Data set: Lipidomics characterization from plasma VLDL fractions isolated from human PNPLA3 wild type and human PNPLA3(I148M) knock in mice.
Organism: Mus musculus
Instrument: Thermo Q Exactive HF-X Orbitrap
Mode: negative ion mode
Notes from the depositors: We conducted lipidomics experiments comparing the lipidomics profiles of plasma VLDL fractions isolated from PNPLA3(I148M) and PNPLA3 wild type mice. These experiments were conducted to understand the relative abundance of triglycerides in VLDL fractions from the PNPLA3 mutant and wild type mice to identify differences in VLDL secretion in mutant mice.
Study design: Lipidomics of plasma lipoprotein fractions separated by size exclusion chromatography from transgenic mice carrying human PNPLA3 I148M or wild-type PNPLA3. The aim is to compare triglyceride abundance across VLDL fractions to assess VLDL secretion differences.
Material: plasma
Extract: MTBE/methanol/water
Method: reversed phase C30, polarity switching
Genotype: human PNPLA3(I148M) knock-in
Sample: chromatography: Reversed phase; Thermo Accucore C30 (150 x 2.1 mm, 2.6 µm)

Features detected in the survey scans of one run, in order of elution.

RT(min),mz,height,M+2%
4.09,248.9446,1.8e5,-
4.09,580.3629,1.1e5,-
4.15,271.2287,8.0e4,-
4.21,248.9412,2.0e5,-
4.21,378.9332,1.6e5,-
4.21,380.9313,8.7e4,-
4.23,257.9396,9.5e4,-
4.24,236.9298,1.1e5,-
4.30,248.9539,3.4e5,-
4.30,248.9053,3.1e5,-
4.32,248.9442,1.9e5,-
4.32,338.2710,1.7e5,-
4.41,248.9496,1.6e5,-
4.41,225.0090,1.1e5,-
4.42,249.0061,2.2e5,-
4.45,636.3505,9.9e4,-
4.47,508.3415,1.5e5,-
4.47,426.8865,9.3e4,-
4.50,248.7309,1.2e5,-
4.53,249.0019,2.0e5,-
4.56,248.9427,2.3e5,-
4.56,326.2706,1.1e5,-
4.57,249.0416,3.1e5,-
4.62,346.8628,8.1e4,-
4.62,244.1140,7.8e4,-
4.69,446.9065,8.1e4,-
4.71,480.3105,2.6e5,-
4.75,280.9401,2.3e5,-
4.75,249.0071,2.2e5,-
4.75,248.9494,1.8e5,-
4.75,225.0078,1.1e5,-
4.75,248.8293,8.7e4,-
4.78,249.9638,9.0e4,-
4.80,225.0051,1.3e5,-
4.81,267.0682,8.7e4,-
4.84,455.1516,8.7e4,-
4.86,443.1514,9.2e4,-
4.87,249.0022,1.8e5,-
4.87,299.0979,9.9e4,-
4.88,248.9406,2.0e5,-
4.88,275.1000,1.9e5,-
4.88,568.1131,1.7e5,-
4.88,634.8809,1.5e5,-
4.88,244.0554,1.3e5,-
4.88,568.6008,9.2e4,-
4.90,289.1156,3.9e5,-
4.90,215.1147,2.9e5,-
4.90,371.1190,2.5e5,-
4.90,704.3391,2.1e5,-
4.90,558.3339,1.4e5,-
4.90,247.1053,1.2e5,-
4.90,208.0726,1.0e5,-
4.91,1091.7278,3.3e5,27
4.91,229.0943,3.0e5,-
4.91,265.0715,2.3e5,-
4.91,651.3754,1.8e5,-
4.91,369.1033,1.4e5,-
4.91,698.3215,1.3e5,-
4.91,343.1240,1.2e5,-
4.91,272.0507,1.1e5,-
4.91,414.1248,8.7e4,-
4.91,772.3258,8.5e4,-
4.93,587.9072,1.2e5,-
4.94,261.1206,1.7e5,-
4.94,355.0878,9.6e4,-
4.94,244.1138,9.1e4,-
4.94,367.1352,8.6e4,-
4.96,312.0429,2.5e5,-
4.96,248.9370,8.5e4,-
4.97,372.1141,1.7e5,-
4.97,616.8706,1.7e5,-
4.97,590.8977,1.6e5,-
4.97,478.3908,1.2e5,-
4.97,690.7839,1.0e5,-
4.99,638.8132,1.5e5,-
4.99,573.8911,1.1e5,-
5.00,383.0802,1.6e5,-
5.00,396.8917,9.7e4,-
5.00,666.8449,9.6e4,-
5.00,609.8493,8.7e4,-
5.02,585.9101,1.1e5,-
5.02,688.7877,1.0e5,-
5.02,626.8561,1.0e5,-
5.04,552.9429,2.9e5,46
5.04,642.8073,1.9e5,-
5.04,472.9366,1.8e5,-
5.04,636.8779,1.7e5,-
5.04,598.9221,1.3e5,-
5.04,644.8047,1.2e5,-
5.04,522.9104,1.1e5,-
5.04,670.8391,9.1e4,-
5.04,590.8327,8.8e4,-
5.05,468.9422,3.5e5,93
5.05,506.8972,3.4e5,42
5.05,500.9066,1.8e5,-
5.05,492.8562,1.8e5,-
5.05,458.8951,1.7e5,-
5.05,658.8205,1.6e5,-
5.05,542.8544,1.2e5,-
5.05,508.8699,1.0e5,-
